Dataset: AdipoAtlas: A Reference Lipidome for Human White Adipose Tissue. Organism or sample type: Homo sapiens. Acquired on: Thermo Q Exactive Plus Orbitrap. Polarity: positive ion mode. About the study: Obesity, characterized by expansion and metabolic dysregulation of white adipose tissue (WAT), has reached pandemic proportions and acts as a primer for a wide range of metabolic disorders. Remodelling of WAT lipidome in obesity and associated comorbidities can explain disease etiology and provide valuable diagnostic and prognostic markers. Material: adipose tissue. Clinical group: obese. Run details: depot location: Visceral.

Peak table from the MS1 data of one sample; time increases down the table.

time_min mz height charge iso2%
4.11 753.514 2.4e5 - -
4.11 754.520 2.2e5 2 -
4.12 214.084 4.0e5 - -
4.13 770.569 1.9e6 - -
4.13 698.511 1.1e6 - -
4.13 215.052 2.3e5 - -
4.14 306.279 1.1e6 1 -
4.14 380.212 6.6e5 - -
4.14 193.071 3.4e5 - -
4.14 332.237 3.0e5 - -
4.14 738.473 2.8e5 - -
4.14 198.997 2.8e5 - -
4.14 706.574 2.5e5 1 -
4.14 309.326 2.1e5 - -
4.14 210.097 4.7e5 - -
4.15 344.237 2.1e5 - -
4.15 370.748 2.1e5 - -
4.16 562.567 2.9e5 - -
4.16 307.311 2.3e5 - -
4.17 674.511 2.6e6 1 -
4.17 653.426 1.4e6 2 -
4.17 732.554 6.3e5 1 -
4.17 758.606 3.9e5 - -
4.17 688.527 3.0e5 1 -
4.17 219.017 2.6e5 - -
4.17 782.499 2.3e5 - -
4.17 463.284 2.1e5 - -
4.18 676.528 6.9e5 1 -
4.18 730.539 6.2e5 1 -
4.18 344.212 2.8e5 1 -
4.18 240.028 2.4e5 - -
4.18 354.221 2.3e5 - -
4.18 740.489 2.2e5 1 -
4.18 754.443 2.2e5 - -
4.19 183.061 1.7e6 - -
4.19 161.968 1.4e6 - -
4.19 703.471 2.8e5 - -
4.20 158.978 1.0e6 - -
4.20 714.506 6.7e5 - -
4.20 391.754 2.5e5 - -
